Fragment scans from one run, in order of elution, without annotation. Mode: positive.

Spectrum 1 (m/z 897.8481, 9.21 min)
207.9981 (2)
615.4966 (2)
690.6526 (1)
712.6303 (2)
792.7346 (73)
838.6354 (2)
897.8475 (100)

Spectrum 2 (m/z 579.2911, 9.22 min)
301.1401 (100)
579.2924 (19)

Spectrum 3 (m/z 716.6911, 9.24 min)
59.0629 (14)
326.3787 (1)
429.3069 (1)
575.4943 (1)
601.5161 (1)
699.5933 (6)
714.4197 (1)
716.6907 (100)

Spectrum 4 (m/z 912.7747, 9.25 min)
184.0715 (4)
277.2121 (7)
591.4863 (2)
599.5031 (4)
601.5170 (27)
603.5312 (3)
613.4806 (42)
615.4974 (34)
793.7307 (7)
825.5736 (4)
877.7259 (6)
895.7325 (100)

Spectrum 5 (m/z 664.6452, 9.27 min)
328.0860 (1)
383.1498 (1)
384.1416 (1)
439.2066 (2)
440.2029 (3)
495.2659 (4)
496.2641 (12)
551.3290 (3)
552.3295 (13)
564.6053 (1)
607.3914 (1)
608.3950 (14)
629.5352 (1)
646.6280 (1)
646.6849 (1)
647.5411 (1)
647.6606 (1)
664.6481 (100)

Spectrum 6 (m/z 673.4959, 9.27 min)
358.3344 (12)
358.3493 (3)
638.6152 (100)
639.6248 (13)
656.6241 (5)
656.6570 (3)

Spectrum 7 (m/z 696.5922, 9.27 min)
339.2898 (24)
397.3670 (29)
581.5411 (3)
661.6129 (56)
679.6254 (4)
696.6000 (100)

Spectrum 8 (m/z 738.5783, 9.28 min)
80.9488 (3)
435.3581 (5)
437.3434 (2)
437.3661 (3)
438.3717 (5)
439.3626 (5)
439.3825 (3)
465.3900 (4)
466.4095 (4)
550.4894 (4)
577.5112 (5)
604.5433 (3)
605.5372 (8)
680.6234 (32)
703.5703 (6)
721.5832 (3)
736.2126 (3)
738.5806 (100)

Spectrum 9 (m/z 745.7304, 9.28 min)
88.1124 (4)
354.4107 (7)
355.4138 (7)
466.5349 (54)
467.5373 (100)
604.5353 (5)
630.5507 (2)

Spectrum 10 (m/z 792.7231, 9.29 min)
184.0704 (1)
337.2342 (2)
466.5391 (1)
605.5556 (3)
606.5552 (4)
607.5550 (17)
651.5331 (7)
691.6494 (3)
696.5804 (1)
732.5561 (3)
733.5181 (1)
734.5727 (1)
756.5953 (2)
774.5932 (1)
774.7083 (2)
775.5649 (1)
775.5956 (2)
792.7313 (100)

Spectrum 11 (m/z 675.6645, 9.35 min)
360.3519 (16)
640.6278 (100)
658.6366 (2)
675.6646 (12)

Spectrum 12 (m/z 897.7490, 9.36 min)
207.9975 (2)
615.4951 (4)
617.5167 (2)
690.6536 (1)
712.6282 (1)
714.6458 (1)
792.7341 (39)
838.6309 (1)
897.7460 (100)

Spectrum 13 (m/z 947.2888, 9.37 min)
59.0629 (6)
354.4089 (1)
383.4410 (1)
603.5311 (2)
604.5353 (2)
791.5762 (3)
860.7519 (3)
865.5850 (2)
884.6180 (1)
887.1891 (3)
887.4518 (2)
888.6863 (3)
895.6784 (4)
901.7143 (3)
922.7327 (6)
922.7691 (3)
923.7426 (1)
947.2800 (100)

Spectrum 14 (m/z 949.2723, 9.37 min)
59.0642 (68)
779.5994 (53)
889.3702 (28)
889.5260 (71)
889.6439 (57)
889.6818 (28)
890.6693 (14)
903.7181 (100)
913.5226 (14)
922.7219 (43)

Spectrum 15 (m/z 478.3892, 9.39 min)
88.1130 (100)
478.3884 (79)

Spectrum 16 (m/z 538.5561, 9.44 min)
95.0870 (2)
97.0987 (1)
109.1000 (1)
137.1307 (1)
235.2401 (3)
253.2511 (12)
298.3137 (2)
326.3381 (2)
338.3947 (1)
340.3893 (4)
480.2508 (2)
485.5042 (5)
485.5288 (2)
503.5176 (23)
503.5400 (4)
520.5873 (2)
521.5338 (23)
538.5596 (100)

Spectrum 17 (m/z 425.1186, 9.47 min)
88.1155 (9)
121.0302 (11)
197.1304 (19)
300.3130 (23)
300.3301 (100)
301.3259 (96)
356.3789 (6)
408.3291 (41)

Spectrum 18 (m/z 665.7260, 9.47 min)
88.1115 (10)
441.2111 (3)
480.5373 (4)
481.5487 (5)
496.2715 (3)
497.2840 (5)
552.3271 (6)
553.3342 (10)
578.6247 (100)
607.6559 (4)
609.3766 (5)
609.4051 (7)
630.5265 (3)
630.5562 (5)
647.6561 (5)
647.6915 (4)
648.6807 (4)
665.7234 (57)

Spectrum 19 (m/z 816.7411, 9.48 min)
184.0734 (58)
185.0751 (5)
426.4663 (100)
517.4257 (6)
518.4247 (10)
519.4357 (14)
545.4518 (9)
573.4930 (5)
574.4969 (5)
575.4917 (16)
576.5049 (10)
577.5193 (7)
599.5029 (8)
600.5065 (11)
601.5054 (15)
631.5732 (7)
781.6405 (5)
799.6693 (23)

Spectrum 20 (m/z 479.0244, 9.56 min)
88.1129 (100)
89.1156 (24)
240.2638 (3)
372.0944 (3)

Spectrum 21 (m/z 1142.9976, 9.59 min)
480.5500 (100)
1142.9972 (63)

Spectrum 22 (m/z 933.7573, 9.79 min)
59.0627 (3)
846.7839 (17)
846.8391 (1)
848.6367 (1)
848.6796 (4)
848.7209 (1)
857.7293 (1)
873.6219 (1)
873.6959 (11)
875.6906 (5)
875.7253 (4)
875.7759 (1)
889.6478 (1)
898.6354 (1)
916.5465 (1)
930.7781 (1)
933.7678 (100)

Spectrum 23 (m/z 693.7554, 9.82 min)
88.1127 (3)
284.2936 (8)
301.1343 (5)
302.1421 (8)
340.3646 (3)
413.2682 (6)
413.2831 (3)
414.2678 (10)
415.2668 (7)
578.5256 (26)
579.5385 (2)
592.6614 (4)
606.6548 (100)
635.6879 (6)
676.6425 (7)
676.6890 (7)
693.7539 (44)

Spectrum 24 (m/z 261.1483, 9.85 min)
98.9740 (100)
98.9846 (26)
99.9763 (52)
124.1142 (19)
141.0034 (42)
158.9978 (72)
159.0407 (11)
160.0453 (83)
178.0988 (35)
201.0571 (37)
201.0712 (37)
220.0638 (52)
226.1310 (26)
226.1884 (26)

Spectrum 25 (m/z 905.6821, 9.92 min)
823.6777 (100)
847.1580 (2)
847.6777 (4)
888.7156 (2)
905.6889 (75)

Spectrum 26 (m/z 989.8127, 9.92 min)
59.0614 (3)
509.5885 (1)
573.4916 (2)
822.5103 (2)
823.6815 (6)
849.6948 (11)
850.6897 (3)
874.7161 (1)
894.5098 (2)
908.4930 (1)
908.5090 (1)
908.5235 (2)
922.5617 (1)
929.6455 (4)
931.6511 (1)
938.5461 (1)
954.6177 (1)
989.8156 (100)

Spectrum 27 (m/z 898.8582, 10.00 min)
508.5804 (100)
599.5014 (9)
600.5062 (23)
601.5097 (25)
881.7498 (18)

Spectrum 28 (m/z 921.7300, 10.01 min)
287.2363 (6)
337.2724 (9)
338.2770 (5)
573.4888 (5)
574.4865 (9)
576.5044 (5)
599.5028 (58)
600.5063 (100)
601.5176 (21)
602.5199 (33)
621.4877 (8)
622.4860 (17)
623.5038 (21)
624.5073 (47)
625.5195 (5)
626.5181 (11)
886.7305 (5)
904.7460 (63)

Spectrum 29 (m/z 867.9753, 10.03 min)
311.2452 (31)
508.5593 (37)
509.5863 (39)
523.4528 (37)
523.4738 (56)
562.8105 (23)
563.7838 (78)
563.8085 (81)
564.7790 (29)
564.8128 (100)
565.8091 (42)
579.5233 (26)
580.5388 (53)
611.8806 (75)
611.9202 (22)
612.8866 (70)
623.5098 (33)
684.6134 (23)

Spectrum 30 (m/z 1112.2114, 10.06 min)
427.3023 (5)
508.5820 (100)
534.5959 (8)
631.6198 (3)
632.6131 (5)
633.6416 (2)
648.6122 (2)
649.6191 (3)
650.6321 (3)
650.6523 (3)
668.6483 (11)
668.7049 (3)
1076.9364 (83)
1094.9504 (71)
1112.2164 (50)

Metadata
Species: Mus musculus
Study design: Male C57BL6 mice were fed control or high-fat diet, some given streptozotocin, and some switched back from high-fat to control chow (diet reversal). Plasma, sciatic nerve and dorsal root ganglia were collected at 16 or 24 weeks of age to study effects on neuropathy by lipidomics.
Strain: C57BL/6
Time: 24 weeks of age
Treatment: high-fat diet
Material: dorsal root ganglia
Title: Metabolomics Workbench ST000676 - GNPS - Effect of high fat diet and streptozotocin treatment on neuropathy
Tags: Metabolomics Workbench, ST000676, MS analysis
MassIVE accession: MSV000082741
